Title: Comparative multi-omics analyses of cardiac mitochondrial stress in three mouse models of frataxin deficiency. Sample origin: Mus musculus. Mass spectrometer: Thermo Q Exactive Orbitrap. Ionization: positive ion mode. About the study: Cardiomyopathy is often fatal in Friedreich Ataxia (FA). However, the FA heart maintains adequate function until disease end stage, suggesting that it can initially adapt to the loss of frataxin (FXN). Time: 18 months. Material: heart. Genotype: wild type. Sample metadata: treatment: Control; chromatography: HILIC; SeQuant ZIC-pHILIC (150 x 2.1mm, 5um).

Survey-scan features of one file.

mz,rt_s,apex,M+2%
102.055,630,5.7e5,-
147.084,631,1.3e6,-
543.174,631,7.9e5,-
147.065,631,6.0e5,-
293.145,632,3.1e6,-
123.055,632,2.1e6,-
171.149,632,1.2e6,-
380.112,633,2.2e6,4
104.070,634,6.4e6,-
384.089,634,2.7e6,9
169.058,635,1.7e6,-
87.044,635,6.0e5,-
165.051,635,5.8e5,-
201.016,638,1.7e6,-
162.112,639,1.4e6,-
574.094,640,1.5e6,6
168.044,640,8.6e5,-
291.118,642,9.5e5,-
309.129,643,6.6e6,2
118.086,643,2.2e6,-
81.045,643,1.1e6,-
194.084,643,8.1e5,-
76.039,643,7.4e5,-
198.123,643,6.5e5,-
73.789,644,8.9e5,-
170.057,644,7.2e5,-
212.095,645,4.4e7,5
133.061,645,1.7e7,1
220.118,645,7.7e5,-
275.123,645,6.5e5,-
156.077,646,8.2e6,-
87.055,646,8.1e5,-
116.034,646,6.6e5,-
227.113,648,1.7e7,1
118.061,648,1.4e7,4
76.039,648,3.9e6,-
233.113,648,7.6e5,-
686.098,648,7.3e5,8
231.097,648,6.7e5,-
210.087,648,6.2e5,55
163.071,648,6.1e5,-
664.115,649,5.2e7,6
332.561,649,2.6e7,-
106.050,649,3.5e6,-
73.789,649,2.4e6,-
200.068,649,1.4e6,2
542.068,649,1.3e6,-
371.550,649,7.4e5,-
126.022,650,2.6e7,3
204.123,650,1.6e7,-
229.154,650,5.9e6,-
118.086,650,4.3e6,-
104.107,650,3.8e6,-
90.055,650,3.3e6,-
163.116,650,2.1e6,-
167.048,650,2.0e6,-
248.149,650,1.4e6,-
116.070,650,1.2e6,-
262.128,650,7.2e5,-
148.073,650,6.2e5,-
101.071,650,6.0e5,-
146.117,650,6.0e5,-
132.077,651,2.7e8,-
133.080,651,1.1e7,-
216.063,651,9.5e6,1
123.055,651,7.6e6,-
156.077,651,6.4e6,-
258.110,651,3.2e6,-
133.074,651,2.9e6,-
263.146,651,1.9e6,-
343.164,651,1.4e6,-
137.046,651,1.1e6,-
73.788,651,7.6e5,-
170.092,651,6.8e5,-
230.095,651,5.7e5,-
83.060,652,3.8e6,-
81.045,652,1.1e6,-
150.076,652,8.2e5,-
106.050,654,1.0e7,-
176.103,655,8.4e7,1
399.144,655,1.2e7,4
164.092,655,6.9e5,-
426.047,655,6.2e5,-
159.076,656,2.6e7,1
113.071,656,1.7e6,-
177.100,656,8.9e5,-
200.103,656,7.2e5,-
234.087,656,5.7e5,-
261.144,658,1.6e7,-
198.085,658,1.4e6,-
176.103,660,7.2e7,-
351.198,660,9.5e5,-
260.135,664,1.4e6,-
370.052,664,9.8e5,-
559.157,666,2.9e6,-
275.123,666,1.1e6,-
83.060,667,4.0e6,-
81.045,667,9.8e5,-
348.070,668,1.5e8,2
695.132,668,6.8e6,7
288.074,669,1.7e6,6
270.064,669,1.1e6,5
185.070,669,6.7e5,-
184.073,670,1.7e8,1
531.136,670,6.6e6,3
367.139,672,1.4e6,-
132.077,673,4.3e7,-
262.050,673,3.6e6,3
130.050,673,1.8e6,-
245.113,678,4.1e6,1
655.153,678,7.7e5,9
136.062,680,9.0e6,-
137.071,680,1.1e6,-
326.108,680,7.0e5,-
308.091,681,7.9e7,4
615.174,681,1.9e6,10
179.048,681,7.5e5,4
519.178,682,9.5e5,7
81.045,685,1.2e6,-
137.071,686,1.3e6,-
84.044,687,4.7e6,-
156.077,687,3.4e6,1
330.072,688,7.4e6,4
212.095,689,2.2e7,1
114.091,689,9.8e5,-
346.046,689,8.0e5,-
370.052,689,7.8e5,-
131.034,689,6.5e5,-
148.060,691,4.9e8,1
130.050,691,6.3e7,1
102.055,691,8.5e6,1
171.076,691,5.5e6,-
149.057,691,1.8e6,-
295.113,691,9.9e5,-
132.077,692,8.1e7,-
162.112,692,6.7e6,-
114.066,692,3.9e6,-
83.060,692,3.1e6,-
204.123,692,3.0e6,-
160.133,692,1.4e6,-
229.154,692,9.8e5,-
104.107,692,9.5e5,-
133.074,692,7.4e5,-
258.110,692,6.2e5,-
148.070,693,6.2e5,-
192.024,693,6.0e5,-
214.091,694,9.6e5,-
198.043,694,6.9e5,-
137.071,698,8.1e5,-
231.097,699,3.4e6,1
162.076,699,1.6e6,-
768.121,699,1.5e6,9
149.064,700,2.1e6,-
489.114,702,2.3e6,3
254.069,703,5.7e5,5
206.152,704,1.7e6,-
171.113,704,1.3e6,-
134.045,705,1.1e7,1
88.039,705,8.8e5,-
116.034,705,7.9e5,-
132.077,706,6.4e7,-
147.076,706,5.7e6,1
162.112,706,2.9e6,-
126.022,706,1.2e6,-
204.123,706,1.1e6,-
133.074,706,6.2e5,-
156.077,711,2.3e6,-
234.077,711,7.6e5,4
233.149,713,2.2e6,1
275.052,713,1.2e6,-
249.063,713,1.1e6,-
219.134,714,9.5e5,-
247.140,715,8.5e5,7
118.086,719,2.5e6,-
142.026,720,5.4e6,1
310.113,720,3.2e6,2
384.114,720,1.5e6,3
292.102,720,9.0e5,-
140.011,722,1.7e6,-
202.071,723,1.7e6,-
314.039,724,1.1e6,-
242.078,724,9.6e5,-
173.021,725,1.9e7,1
345.034,725,3.4e6,2
195.003,725,2.1e6,-
98.984,725,2.0e6,-
367.016,725,5.9e5,-
140.011,726,3.2e6,-
220.081,726,1.9e6,-
190.047,726,1.3e6,-
132.077,729,5.0e7,-
147.076,729,2.8e6,-
560.078,729,2.3e6,4
130.159,729,1.2e6,-
204.123,729,1.0e6,-
160.133,729,6.6e5,-
83.060,733,2.2e6,-
257.089,738,6.5e5,-
212.043,739,5.3e6,-
83.060,739,2.8e6,-
